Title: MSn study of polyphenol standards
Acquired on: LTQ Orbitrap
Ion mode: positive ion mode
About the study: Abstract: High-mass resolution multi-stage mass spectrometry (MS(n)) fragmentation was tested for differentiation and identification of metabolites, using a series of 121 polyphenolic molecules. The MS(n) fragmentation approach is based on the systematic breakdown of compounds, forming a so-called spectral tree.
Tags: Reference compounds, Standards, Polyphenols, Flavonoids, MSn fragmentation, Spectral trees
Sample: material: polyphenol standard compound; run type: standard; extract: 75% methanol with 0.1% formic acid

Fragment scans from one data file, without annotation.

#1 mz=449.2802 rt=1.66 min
m/z (Th)	INTENSITY
405.2179	15
406.2209	7
420.2546	21
421.2586	7
434.2571	100
435.2610	30

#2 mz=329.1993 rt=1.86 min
m/z (Th)	INTENSITY
139.8266	5
158.9745	6
214.0207	6
246.0474	6
258.1273	7
258.1496	6
266.8958	6
274.7801	6
278.0188	6
285.1378	100
286.1408	15
300.1609	71
314.1768	22
329.1977	8

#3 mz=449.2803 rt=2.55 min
m/z (Th)	INTENSITY
339.1081	5
405.2184	17
406.2215	5
420.2545	18
421.2596	5
434.2575	100
435.2610	29

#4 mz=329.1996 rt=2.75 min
m/z (Th)	INTENSITY
91.0056	6
115.9064	6
153.1015	6
173.1513	6
258.1275	8
262.3153	6
264.2502	5
269.0266	5
285.1377	100
286.1401	16
300.1612	65
301.1636	12
314.1765	24
329.2020	8

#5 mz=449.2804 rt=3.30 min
m/z (Th)	INTENSITY
199.0637	9
405.2173	15
406.2242	5
420.2543	20
421.2591	7
434.2573	100
435.2607	28

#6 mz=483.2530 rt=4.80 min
m/z (Th)	INTENSITY
237.1087	28
239.0879	29
267.1191	30
295.1501	33
319.0435	42
320.0466	100
351.1764	26
353.1552	20
353.1924	40
409.2179	20
414.8653	39
423.2336	29
436.9050	30
464.8962	28

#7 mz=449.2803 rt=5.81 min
m/z (Th)	INTENSITY
166.1535	4
199.0728	5
249.7576	4
339.1001	5
404.2095	5
405.2181	16
420.2549	26
421.2584	6
434.2571	100
435.2609	28

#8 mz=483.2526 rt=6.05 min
m/z (Th)	INTENSITY
237.1086	25
239.0877	30
267.1190	32
295.1500	36
319.0435	44
320.0467	100
351.1763	28
353.1914	41
409.2176	27
414.8647	39
423.2327	29
436.9039	24
447.3594	22
464.8938	26

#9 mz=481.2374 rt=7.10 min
m/z (Th)	INTENSITY
239.0882	6
265.1037	5
319.0433	100
320.0464	14
351.1759	8
406.3431	6
412.8501	5
413.2643	12
413.3336	5
421.2175	9
421.2534	8
423.2351	4
434.8333	6
434.8890	16

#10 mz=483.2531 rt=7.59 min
m/z (Th)	INTENSITY
237.1090	30
239.0877	36
267.1193	29
295.1504	34
319.0432	43
320.0467	100
351.1762	24
353.1921	41
395.2026	23
414.8659	45
423.2706	24
436.9045	30
464.8955	27
465.3757	23

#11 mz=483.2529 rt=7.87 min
m/z (Th)	INTENSITY
237.1087	23
239.0877	35
267.1188	35
295.1499	32
319.0428	49
320.0464	100
351.1756	23
353.1919	41
409.2169	22
414.8656	35
423.2334	28
436.8153	22
436.9055	29
464.8972	29

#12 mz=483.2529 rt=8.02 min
m/z (Th)	INTENSITY
237.1089	26
239.0880	24
267.1192	24
295.1500	26
319.0431	46
320.0465	100
353.1914	28
409.2173	18
414.8643	33
423.2338	27
436.9059	27
447.3592	19
464.8958	22
465.3767	20

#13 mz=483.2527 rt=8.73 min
m/z (Th)	INTENSITY
237.1082	23
239.0873	27
267.1181	23
295.1502	32
319.0428	35
320.0465	100
351.1766	28
353.1918	37
409.2179	23
414.8650	27
423.2330	29
436.9022	25
447.3600	19
464.8952	27

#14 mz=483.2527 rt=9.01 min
m/z (Th)	INTENSITY
237.1087	27
239.0879	29
251.1242	22
267.1180	27
295.1500	38
319.0436	40
320.0466	100
351.1756	30
353.1913	44
414.8648	39
423.2338	26
436.8158	22
436.9050	25
447.3601	23

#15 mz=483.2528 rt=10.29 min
m/z (Th)	INTENSITY
237.1085	18
239.0876	20
267.1187	21
295.1497	31
319.0424	38
320.0464	100
353.1919	31
414.8651	29
423.2329	27
423.2704	24
436.8142	18
436.9035	28
447.3575	22
464.8947	23

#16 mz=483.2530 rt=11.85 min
m/z (Th)	INTENSITY
239.0878	23
267.1186	20
295.1501	37
311.1442	19
319.0436	41
320.0466	100
351.1760	24
353.1916	39
409.2172	25
414.8654	33
423.2330	24
423.2695	25
436.9038	21
464.8957	20

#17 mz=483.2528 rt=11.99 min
m/z (Th)	INTENSITY
237.1082	27
239.0878	34
251.1233	23
267.1190	36
295.1500	31
319.0436	41
320.0464	100
353.1921	40
409.2174	26
414.8643	30
423.2332	25
436.9023	24
447.3576	25
464.8947	24

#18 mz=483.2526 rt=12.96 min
m/z (Th)	INTENSITY
237.1081	30
239.0875	28
267.1182	25
295.1498	33
319.0428	41
320.0465	100
351.1752	23
353.1912	34
409.2177	29
414.8647	31
423.2328	31
423.2698	24
436.9048	28
464.8961	23

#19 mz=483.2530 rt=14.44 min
m/z (Th)	INTENSITY
237.1081	21
239.0874	24
267.1187	22
295.1500	30
319.0432	42
320.0467	100
351.1766	24
353.1919	36
409.2166	22
414.8647	36
423.2328	31
436.8155	20
436.9053	30
464.8964	26
